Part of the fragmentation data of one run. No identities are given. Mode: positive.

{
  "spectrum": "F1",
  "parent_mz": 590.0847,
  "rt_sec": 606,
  "mz": [87.049,108.089,115.081,117.095,157.125,186.128,331.211,380.248,389.253,447.295,505.336,587.548,588.406,588.553],
  "intensity": [18,19,21,42,18,17,20,23,31,53,29,100,20,46]
}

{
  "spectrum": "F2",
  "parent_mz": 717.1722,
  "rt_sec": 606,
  "mz": [87.049,99.084,108.091,117.096,157.126,175.136,388.247,405.247,410.260,446.286,668.113,698.143,713.476,715.461],
  "intensity": [43,28,29,100,29,46,28,31,27,27,28,33,31,68]
}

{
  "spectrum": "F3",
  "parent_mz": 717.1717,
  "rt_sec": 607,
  "mz": [87.048,99.084,115.079,117.094,157.125,175.136,424.272,439.281,446.286,453.793,482.314,668.123,714.810,715.463],
  "intensity": [51,67,48,94,63,49,37,41,46,38,40,39,38,100]
}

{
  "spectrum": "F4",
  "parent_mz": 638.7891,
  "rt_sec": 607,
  "mz": [108.089,117.095,137.110,157.126,175.135,233.178,389.252,447.294,505.333,563.378,621.418,635.167,635.418,635.668],
  "intensity": [35,59,23,30,32,26,33,39,23,25,24,73,100,66]
}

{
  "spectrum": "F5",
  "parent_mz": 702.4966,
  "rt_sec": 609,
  "mz": [87.050,99.084,108.091,115.078,117.095,175.137,417.268,453.295,505.333,698.987,699.478,699.719,699.974,700.221],
  "intensity": [43,52,51,47,81,70,46,72,46,77,88,100,83,54]
}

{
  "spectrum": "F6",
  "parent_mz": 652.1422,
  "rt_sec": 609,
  "mz": [117.095,157.128,380.246,389.253,405.247,417.268,447.292,505.338,563.377,621.423,648.427,648.767,649.101,649.433],
  "intensity": [38,23,24,43,22,26,46,30,32,25,49,100,93,43]
}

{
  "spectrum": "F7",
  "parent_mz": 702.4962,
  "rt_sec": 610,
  "mz": [87.049,89.063,99.086,115.080,117.095,157.127,175.136,389.252,505.336,621.420,699.483,699.724,699.973,700.225],
  "intensity": [55,48,70,46,96,66,64,55,76,51,100,98,100,57]
}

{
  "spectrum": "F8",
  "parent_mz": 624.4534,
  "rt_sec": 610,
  "mz": [108.090,115.079,117.095,137.111,157.126,175.137,389.257,413.975,447.298,505.336,540.004,558.019,621.419,622.030],
  "intensity": [6,4,9,4,4,5,5,3,7,6,10,4,8,100]
}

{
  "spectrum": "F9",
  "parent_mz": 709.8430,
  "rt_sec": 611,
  "mz": [99.085,115.079,117.095,175.136,389.255,454.286,653.438,653.772,654.107,687.463,687.803,688.136,706.800,707.471],
  "intensity": [71,66,100,70,66,67,68,72,84,71,87,84,69,93]
}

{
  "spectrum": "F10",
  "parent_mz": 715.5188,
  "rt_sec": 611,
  "mz": [115.079,117.095,233.178,389.253,447.293,483.309,505.334,563.376,711.456,711.806,712.141,712.475,712.810,713.140],
  "intensity": [10,22,12,11,12,12,21,13,11,68,100,90,38,15]
}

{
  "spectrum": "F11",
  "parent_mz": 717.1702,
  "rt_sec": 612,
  "mz": [99.085,117.094,133.090,175.136,389.253,447.294,454.288,483.307,505.333,563.376,621.416,679.460,702.141,702.475],
  "intensity": [54,86,49,52,71,100,58,68,90,66,63,80,66,52]
}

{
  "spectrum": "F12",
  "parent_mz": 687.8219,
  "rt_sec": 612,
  "mz": [108.089,115.080,117.095,133.089,175.136,233.177,447.298,671.690,679.458,684.963,685.216,685.462,685.715,685.960],
  "intensity": [24,25,50,22,27,25,24,24,23,56,100,87,45,23]
}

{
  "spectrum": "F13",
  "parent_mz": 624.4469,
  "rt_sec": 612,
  "mz": [87.049,108.090,117.096,157.127,175.136,233.178,389.252,433.278,447.296,540.006,558.016,563.374,621.417,622.029],
  "intensity": [5,9,9,5,5,4,7,5,8,11,5,5,8,100]
}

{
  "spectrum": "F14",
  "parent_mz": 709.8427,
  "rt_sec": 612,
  "mz": [117.095,175.137,233.176,363.202,389.251,425.262,447.294,454.286,687.465,687.797,688.135,688.466,707.465,707.798],
  "intensity": [59,48,42,41,45,56,63,56,91,100,91,42,63,51]
}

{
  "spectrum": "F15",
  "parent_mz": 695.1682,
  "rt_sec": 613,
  "mz": [117.095,175.137,389.252,403.253,409.270,432.273,447.294,461.291,490.315,548.354,639.107,692.793,693.129,693.457],
  "intensity": [100,45,53,50,47,54,62,61,58,52,63,53,47,76]
}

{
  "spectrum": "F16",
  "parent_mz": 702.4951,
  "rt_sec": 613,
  "mz": [117.095,157.126,175.137,389.253,432.275,447.293,505.335,563.374,621.422,679.456,699.476,699.723,699.971,700.225],
  "intensity": [58,44,51,47,47,51,63,51,51,44,72,75,100,61]
}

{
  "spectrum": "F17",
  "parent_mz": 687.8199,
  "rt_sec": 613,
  "mz": [99.085,117.095,133.089,157.125,175.135,389.251,468.301,505.336,563.381,621.417,684.964,685.213,685.465,685.711],
  "intensity": [37,78,37,54,64,42,41,45,39,42,66,100,84,57]
}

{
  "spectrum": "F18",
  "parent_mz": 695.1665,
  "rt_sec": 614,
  "mz": [117.095,133.091,175.137,389.253,403.253,409.269,432.273,447.293,461.294,490.314,519.336,672.787,673.123,693.463],
  "intensity": [100,78,88,78,58,76,88,92,95,83,72,79,92,87]
}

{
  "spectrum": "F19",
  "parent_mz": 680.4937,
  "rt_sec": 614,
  "mz": [117.095,175.136,389.251,391.233,410.260,439.279,447.294,497.324,526.345,677.455,677.783,678.118,678.450,678.941],
  "intensity": [100,68,54,52,61,73,86,51,57,72,68,60,93,52]
}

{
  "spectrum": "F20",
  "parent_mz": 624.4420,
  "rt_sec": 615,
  "mz": [175.137,375.238,389.253,409.265,447.293,477.988,491.320,505.336,540.006,563.375,607.406,621.414,622.030,622.427],
  "intensity": [6,6,8,4,7,5,5,7,11,5,4,11,100,5]
}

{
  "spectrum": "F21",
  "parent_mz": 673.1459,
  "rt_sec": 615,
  "mz": [87.048,99.085,108.090,115.080,117.095,157.127,175.137,389.255,438.289,447.296,505.338,563.376,670.452,671.442],
  "intensity": [23,20,22,27,31,33,32,25,24,45,22,18,18,100]
}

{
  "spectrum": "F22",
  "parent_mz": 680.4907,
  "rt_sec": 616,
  "mz": [117.096,381.239,389.251,409.268,410.259,439.277,447.293,468.301,497.320,505.337,526.342,621.422,624.425,677.448],
  "intensity": [93,72,77,60,73,89,100,79,72,61,58,54,54,59]
}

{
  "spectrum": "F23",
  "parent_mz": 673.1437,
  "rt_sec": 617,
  "mz": [117.095,175.137,389.253,409.270,438.292,446.289,447.297,467.309,475.311,504.329,505.337,563.376,621.420,671.443],
  "intensity": [57,50,44,28,27,34,49,28,27,28,44,49,38,100]
}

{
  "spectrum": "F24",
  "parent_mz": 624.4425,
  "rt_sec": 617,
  "mz": [117.095,373.242,389.254,431.787,447.296,505.335,540.006,549.363,558.016,563.383,607.406,621.420,622.031,622.421],
  "intensity": [6,4,5,4,7,6,12,4,5,5,5,11,100,4]
}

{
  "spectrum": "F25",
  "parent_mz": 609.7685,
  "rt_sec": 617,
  "mz": [108.091,117.095,175.138,186.127,313.204,331.212,389.253,409.271,447.298,505.338,525.348,561.357,563.375],
  "intensity": [36,49,29,22,30,22,54,32,100,46,23,24,45]
}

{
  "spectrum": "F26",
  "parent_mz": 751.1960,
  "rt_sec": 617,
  "mz": [108.091,115.080,117.096,133.091,157.126,175.136,439.278,447.297,453.296,482.315,505.330,679.460,736.498,749.527],
  "intensity": [81,100,56,95,89,84,53,60,68,53,67,57,72,96]
}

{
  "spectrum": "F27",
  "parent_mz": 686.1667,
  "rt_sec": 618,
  "mz": [117.095,389.252,439.280,447.295,468.299,505.335,563.376,621.420,679.464,682.456,682.791,682.942,683.125,683.460],
  "intensity": [18,16,17,23,13,17,14,15,15,66,100,14,70,37]
}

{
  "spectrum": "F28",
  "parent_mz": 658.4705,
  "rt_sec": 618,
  "mz": [87.049,99.084,108.090,115.079,117.095,157.127,175.138,389.251,447.293,505.337,563.379,621.416,656.424,656.929],
  "intensity": [60,46,73,55,100,64,96,49,85,87,68,54,64,48]
}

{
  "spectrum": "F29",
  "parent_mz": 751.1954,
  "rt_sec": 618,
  "mz": [99.084,108.089,115.080,117.096,133.089,157.125,175.136,447.289,672.784,673.132,679.456,736.175,736.502,737.499],
  "intensity": [40,40,60,100,49,44,52,40,52,60,43,55,43,48]
}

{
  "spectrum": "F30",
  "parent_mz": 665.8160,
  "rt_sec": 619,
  "mz": [117.095,175.137,389.253,417.264,438.292,446.289,447.295,467.313,504.329,662.948,663.201,663.450,663.701,663.950],
  "intensity": [29,19,22,21,28,24,34,19,21,63,100,88,44,22]
}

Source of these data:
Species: Mus musculus
Mass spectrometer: impact
Preparation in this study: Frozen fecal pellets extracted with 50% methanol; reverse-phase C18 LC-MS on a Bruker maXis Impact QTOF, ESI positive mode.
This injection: treatment: Trypanosoma cruzi infection (CL+Luc); infection phase: post; time: day 49 post-infection; method: LC-MS C18 positive ESI, maXis Impact; extract: 50% methanol; material: feces; health: Chagas disease (infected); latitude and longitude as deposited: 32.84 N, 117.26 W
Accession: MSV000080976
